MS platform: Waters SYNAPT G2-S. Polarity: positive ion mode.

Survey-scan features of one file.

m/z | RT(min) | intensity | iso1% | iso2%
152.055 | 3.67 | 1.1e2 | - | -
214.914 | 3.68 | 3.0e2 | - | -
136.061 | 3.68 | 3.0e2 | - | -
182.961 | 3.68 | 2.7e2 | - | -
309.934 | 3.68 | 1.3e2 | - | -
177.127 | 3.68 | 1.2e2 | - | -
182.958 | 3.70 | 1.5e2 | - | -
80.944 | 3.70 | 1.0e2 | - | -
99.969 | 3.71 | 2.8e2 | - | -
236.937 | 3.71 | 2.6e2 | - | -
118.086 | 3.71 | 1.7e2 | - | -
276.908 | 3.71 | 1.5e2 | - | -
70.942 | 3.71 | 1.4e2 | - | -
155.971 | 3.71 | 1.0e2 | - | -
170.095 | 3.71 | 8.8e1 | - | -
257.092 | 3.72 | 2.6e2 | - | -
179.989 | 3.72 | 1.8e2 | - | -
114.971 | 3.73 | 2.4e2 | - | -
258.884 | 3.73 | 2.3e2 | - | -
624.628 | 3.73 | 1.7e2 | - | -
137.963 | 3.77 | 4.4e2 | - | -
187.922 | 3.77 | 1.7e2 | - | -
111.092 | 3.77 | 1.6e2 | - | -
186.922 | 3.77 | 1.1e2 | - | -
156.041 | 3.78 | 2.5e2 | - | -
257.088 | 3.78 | 1.2e2 | - | -
181.922 | 3.78 | 8.2e1 | - | -
152.058 | 3.78 | 8.1e1 | - | -
290.855 | 3.78 | 8.1e1 | - | -
139.963 | 3.80 | 2.0e2 | - | -
161.011 | 3.80 | 2.0e2 | - | -
111.968 | 3.82 | 3.6e2 | - | -
347.816 | 3.82 | 1.4e2 | - | -
150.914 | 3.83 | 1.6e2 | - | -
191.917 | 3.83 | 1.4e2 | - | -
269.917 | 3.83 | 1.2e2 | - | -
260.934 | 3.84 | 2.1e2 | - | -
177.956 | 3.84 | 1.7e2 | - | -
273.065 | 3.84 | 1.6e2 | - | -
168.953 | 3.84 | 1.3e2 | - | -
348.067 | 3.84 | 1.3e2 | - | -
262.858 | 3.84 | 1.2e2 | - | -
131.081 | 3.84 | 1.1e2 | - | -
392.811 | 3.84 | 8.9e1 | - | -
175.918 | 3.85 | 2.3e2 | - | -
185.922 | 3.85 | 1.6e2 | - | -
217.103 | 3.85 | 1.6e2 | - | -
78.984 | 3.85 | 1.6e2 | - | -
140.959 | 3.85 | 1.4e2 | - | -
120.011 | 3.85 | 1.2e2 | - | -
156.961 | 3.87 | 4.7e2 | - | -
245.888 | 3.87 | 1.1e2 | - | -
248.862 | 3.87 | 1.0e2 | - | -
234.934 | 3.87 | 9.4e1 | - | -
145.953 | 3.87 | 9.0e1 | - | -
100.956 | 3.88 | 3.5e2 | - | -
109.968 | 3.88 | 2.6e2 | - | -
213.888 | 3.88 | 2.5e2 | - | -
177.126 | 3.88 | 1.5e2 | - | -
279.861 | 3.88 | 1.5e2 | - | -
98.984 | 3.88 | 1.4e2 | - | -
258.885 | 3.89 | 3.2e2 | - | -
99.969 | 3.89 | 2.8e2 | - | -
218.865 | 3.89 | 1.9e2 | - | -
110.959 | 3.89 | 1.2e2 | - | -
138.953 | 3.89 | 8.7e1 | - | -
104.008 | 3.90 | 4.4e2 | - | -
184.884 | 3.90 | 3.4e2 | - | -
223.905 | 3.90 | 3.0e2 | - | -
176.983 | 3.90 | 2.2e2 | - | -
219.933 | 3.90 | 2.0e2 | - | -
124.956 | 3.90 | 2.0e2 | - | -
138.965 | 3.90 | 1.7e2 | - | -
184.924 | 3.90 | 1.6e2 | - | -
199.947 | 3.90 | 9.3e1 | - | -
100.932 | 3.91 | 3.1e2 | - | -
141.934 | 3.91 | 1.8e2 | - | -
138.991 | 3.91 | 9.6e1 | - | -
114.947 | 3.91 | 9.5e1 | - | -
241.882 | 3.91 | 3.8e2 | - | -
183.111 | 3.91 | 2.7e2 | - | -
301.073 | 3.91 | 2.1e2 | - | -
214.914 | 3.91 | 2.0e2 | - | -
413.266 | 3.91 | 1.3e2 | - | -
197.905 | 3.91 | 1.0e2 | - | -
230.887 | 3.92 | 3.8e2 | - | -
217.858 | 3.92 | 3.0e2 | - | -
210.932 | 3.92 | 1.3e2 | - | -
103.955 | 3.92 | 1.2e2 | - | -
229.142 | 3.92 | 1.2e2 | - | -
156.076 | 3.92 | 6.9e1 | - | -
230.889 | 3.94 | 5.0e2 | - | -
194.116 | 3.94 | 4.8e2 | - | -
181.984 | 3.94 | 2.9e2 | - | -
138.971 | 3.94 | 2.2e2 | - | -
149.022 | 3.94 | 2.2e2 | - | -
114.970 | 3.94 | 1.9e2 | - | -
136.063 | 3.94 | 1.8e2 | - | -
218.927 | 3.95 | 3.0e2 | - | -
214.918 | 3.95 | 2.6e2 | - | -
191.942 | 3.95 | 2.4e2 | - | -
155.973 | 3.95 | 2.2e2 | - | -
219.054 | 3.95 | 1.2e2 | - | -
174.126 | 3.95 | 7.9e1 | - | -
173.077 | 3.97 | 4.5e2 | - | -
122.060 | 3.97 | 1.9e2 | - | -
114.985 | 3.97 | 1.4e2 | - | -
154.966 | 3.97 | 1.2e2 | - | -
191.140 | 4.00 | 1.3e2 | - | -
194.906 | 4.00 | 1.1e2 | - | -
208.943 | 4.02 | 3.3e2 | - | -
275.887 | 4.02 | 1.7e2 | - | -
234.860 | 4.02 | 1.6e2 | - | -
189.935 | 4.02 | 1.1e2 | - | -
277.857 | 4.02 | 7.0e1 | - | -
191.933 | 4.03 | 2.1e2 | - | -
118.086 | 4.03 | 1.6e2 | - | -
200.145 | 4.03 | 1.5e2 | - | -
105.032 | 4.03 | 1.3e2 | - | -
193.918 | 4.03 | 1.2e2 | - | -
71.929 | 4.03 | 2.6e2 | - | -
98.970 | 4.03 | 2.1e2 | - | -
139.981 | 4.03 | 1.9e2 | - | -
170.096 | 4.03 | 1.6e2 | - | -
183.965 | 4.03 | 1.4e2 | - | -
278.829 | 4.03 | 1.0e2 | - | -
70.942 | 4.03 | 8.1e1 | - | -
246.858 | 4.04 | 3.3e2 | - | -
217.856 | 4.04 | 1.7e2 | - | -
209.979 | 4.04 | 1.7e2 | - | -
223.905 | 4.04 | 1.6e2 | - | -
176.985 | 4.04 | 1.5e2 | - | -
220.932 | 4.04 | 1.2e2 | - | -
196.910 | 4.04 | 1.1e2 | - | -
117.959 | 4.04 | 7.8e1 | - | -
179.989 | 4.04 | 2.3e2 | - | -
193.905 | 4.04 | 2.1e2 | - | -
302.817 | 4.04 | 1.2e2 | - | -
136.930 | 4.05 | 6.5e2 | - | -
134.942 | 4.05 | 1.9e2 | - | -
247.890 | 4.05 | 1.9e2 | - | -
125.986 | 4.05 | 1.8e2 | - | -
185.923 | 4.05 | 1.7e2 | - | -
101.963 | 4.05 | 1.2e2 | - | -
191.144 | 4.06 | 1.7e2 | - | -
217.106 | 4.06 | 1.5e2 | - | -
307.855 | 4.06 | 1.2e2 | - | -
177.955 | 4.06 | 1.1e2 | - | -
131.929 | 4.06 | 2.8e2 | - | -
219.050 | 4.06 | 1.0e2 | - | -
115.007 | 4.06 | 1.0e2 | - | -
191.914 | 4.06 | 9.5e1 | - | -
165.909 | 4.06 | 8.7e1 | - | -
139.987 | 4.08 | 6.1e2 | - | -
166.956 | 4.08 | 2.0e2 | - | -
98.956 | 4.08 | 1.7e2 | - | -
413.264 | 4.08 | 1.6e2 | - | -
279.863 | 4.08 | 1.4e2 | - | -
165.913 | 4.08 | 1.2e2 | - | -
109.968 | 4.08 | 1.0e2 | - | -
93.974 | 4.08 | 7.6e1 | - | -
309.934 | 4.09 | 1.5e2 | - | -
219.895 | 4.09 | 1.4e2 | - | -
152.056 | 4.09 | 1.1e2 | - | -
178.909 | 4.09 | 8.9e1 | - | -
121.971 | 4.10 | 2.6e2 | - | -
140.069 | 4.10 | 2.2e2 | - | -
175.918 | 4.10 | 2.1e2 | - | -
193.915 | 4.10 | 1.9e2 | - | -
70.941 | 4.10 | 1.5e2 | - | -
274.877 | 4.10 | 1.2e2 | - | -
280.868 | 4.10 | 1.1e2 | - | -
207.985 | 4.10 | 9.3e1 | - | -
157.962 | 4.10 | 8.7e1 | - | -
141.982 | 4.11 | 3.3e2 | - | -
182.959 | 4.11 | 2.6e2 | - | -
177.126 | 4.11 | 2.1e2 | - | -
114.947 | 4.11 | 1.8e2 | - | -
55.934 | 4.11 | 7.9e1 | - | -
156.041 | 4.12 | 1.9e2 | - | -
158.002 | 4.12 | 1.9e2 | - | -
219.934 | 4.12 | 1.6e2 | - | -
154.965 | 4.12 | 1.3e2 | - | -
347.813 | 4.12 | 1.2e2 | - | -
270.884 | 4.12 | 1.1e2 | - | -
115.964 | 4.13 | 2.8e2 | - | -
201.885 | 4.13 | 2.3e2 | - | -
151.922 | 4.13 | 1.8e2 | - | -
181.987 | 4.13 | 1.8e2 | - | -
199.947 | 4.13 | 1.6e2 | - | -
98.984 | 4.13 | 1.6e2 | - | -
159.963 | 4.13 | 6.5e1 | - | -
208.941 | 4.14 | 2.3e2 | - | -
229.139 | 4.14 | 1.3e2 | - | -
286.918 | 4.14 | 1.2e2 | - | -
141.934 | 4.14 | 8.2e1 | - | -
120.010 | 4.14 | 2.0e2 | - | -
189.925 | 4.14 | 1.8e2 | - | -
149.906 | 4.14 | 1.4e2 | - | -
103.954 | 4.14 | 6.4e1 | - | -
